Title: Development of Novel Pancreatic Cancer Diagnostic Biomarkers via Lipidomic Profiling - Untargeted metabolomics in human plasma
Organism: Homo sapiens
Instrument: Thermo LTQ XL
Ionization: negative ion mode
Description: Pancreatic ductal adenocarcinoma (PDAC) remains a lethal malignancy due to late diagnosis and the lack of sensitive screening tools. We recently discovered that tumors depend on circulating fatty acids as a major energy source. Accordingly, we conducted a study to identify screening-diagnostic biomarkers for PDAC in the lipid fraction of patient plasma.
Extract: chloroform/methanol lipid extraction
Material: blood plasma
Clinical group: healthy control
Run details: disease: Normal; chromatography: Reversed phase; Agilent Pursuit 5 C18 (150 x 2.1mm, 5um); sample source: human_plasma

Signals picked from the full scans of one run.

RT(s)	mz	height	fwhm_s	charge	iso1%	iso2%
540	726.5	1.9e4	5	-	-	-
540	138.0	1.8e4	58	-	-	-
540	159.1	1.8e4	45	-	-	-
540	229.2	1.4e4	11	-	-	-
541	130.0	1.9e4	13	-	-	-
541	201.1	1.5e4	47	-	-	-
542	181.0	8.8e4	30	-	-	-
542	249.0	8.7e4	17	-	-	-
542	103.0	3.3e4	17	-	-	-
542	316.9	3.1e4	15	-	-	-
542	131.1	1.4e4	15	-	-	-
552	803.6	7.1e4	11	1	46	-
559	175.0	1.4e4	33	-	-	-
560	127.0	1.4e4	19	-	-	-
563	832.6	4.1e4	14	1	48	-
563	129.0	2.0e4	36	-	-	-
565	829.6	4.5e4	21	1	45	-
566	91.0	1.4e4	11	-	-	-
570	855.7	6.3e4	16	-	-	-
572	856.7	3.7e4	16	-	-	-
575	638.6	1.4e4	4	-	-	-
577	219.0	1.2e4	5	-	-	-
582	159.1	2.0e4	50	-	-	-
582	138.0	1.7e4	52	-	-	-
587	145.1	2.1e4	78	-	-	-
587	306.9	1.6e4	13	-	-	-
587	384.9	1.5e4	13	-	-	-
588	157.0	2.3e4	68	-	-	-
588	201.1	1.9e4	68	-	-	-
593	690.6	1.7e4	8	-	-	-
600	344.0	1.5e4	13	-	-	-
601	817.6	1.8e4	8	-	-	-
616	843.7	2.1e4	10	-	-	-
616	215.2	1.3e4	6	-	-	-
617	229.2	1.5e4	48	-	-	-
629	249.0	1.6e5	64	-	-	-
629	181.0	1.4e5	66	-	-	-
629	316.9	7.4e4	23	-	-	-
629	175.0	3.9e4	62	-	-	-
629	242.9	2.0e4	55	-	-	-
629	170.9	2.1e4	60	-	-	-
633	103.0	5.7e4	61	-	-	-
633	238.9	4.0e4	23	-	-	-
633	130.0	3.8e4	60	-	-	-
633	306.9	2.4e4	19	-	-	-
633	227.0	2.1e4	54	-	-	-
633	384.9	2.1e4	20	-	-	-
633	105.0	2.1e4	23	-	-	-
634	229.2	1.4e4	8	-	-	-
639	138.0	1.5e4	6	-	-	-
646	831.7	4.4e4	15	-	-	-
646	91.0	2.1e4	12	-	-	-
648	832.7	2.1e4	15	-	-	-
653	857.7	6.8e4	18	1	48	-
653	129.0	1.9e4	18	-	-	-
653	111.0	1.7e4	16	-	-	-
653	127.0	1.3e4	13	-	-	-
662	138.0	1.5e4	23	-	-	-
662	201.1	1.4e4	18	-	-	-
679	692.6	3.9e4	12	1	49	-
679	666.6	3.3e4	12	-	-	-
701	692.6	2.0e4	8	-	-	-
706	138.0	1.5e4	14	-	-	-
712	145.1	1.7e4	28	-	-	-
712	229.2	1.3e4	8	-	-	-
713	845.7	2.4e4	13	-	-	-
713	201.1	1.7e4	33	-	-	-
739	316.9	1.0e5	54	-	-	-
739	238.9	5.5e4	56	-	-	-
739	384.9	3.7e4	53	-	-	-
739	157.0	1.7e4	96	-	-	-
745	240.9	1.6e4	7	-	-	-
755	170.9	2.6e4	104	-	-	-
761	306.9	3.3e4	55	-	-	-
769	105.0	2.6e4	102	-	-	-
778	159.1	1.8e4	5	-	-	-
783	859.7	3.5e4	17	1	48	-
784	229.2	1.7e4	10	-	-	-
790	173.1	4.9e4	152	-	-	-
790	145.1	2.2e4	40	-	-	-
790	201.1	2.0e4	52	-	-	-
790	157.0	1.9e4	54	-	-	-
791	187.1	2.9e4	129	-	-	-
791	159.1	2.2e4	13	-	-	-
816	694.6	4.4e4	16	1	42	-
816	684.6	2.2e4	9	-	-	-
825	157.0	1.8e4	10	-	-	-
896	240.9	2.0e4	103	-	-	-
926	201.1	1.6e4	15	-	-	-
935	187.1	2.3e4	190	-	-	-
939	159.1	2.0e4	16	-	-	-
953	159.1	1.8e4	6	-	-	-
978	201.1	1.7e4	10	-	-	-
1029	228.9	2.1e4	8	-	-	-
1037	147.0	8.5e4	25	-	-	-
1037	119.9	4.2e4	28	-	-	-
1043	240.9	3.8e4	45	-	-	-
1050	249.0	5.9e5	12	-	-	-
1050	316.9	3.0e5	12	-	-	-
1050	238.9	1.3e5	33	-	-	-
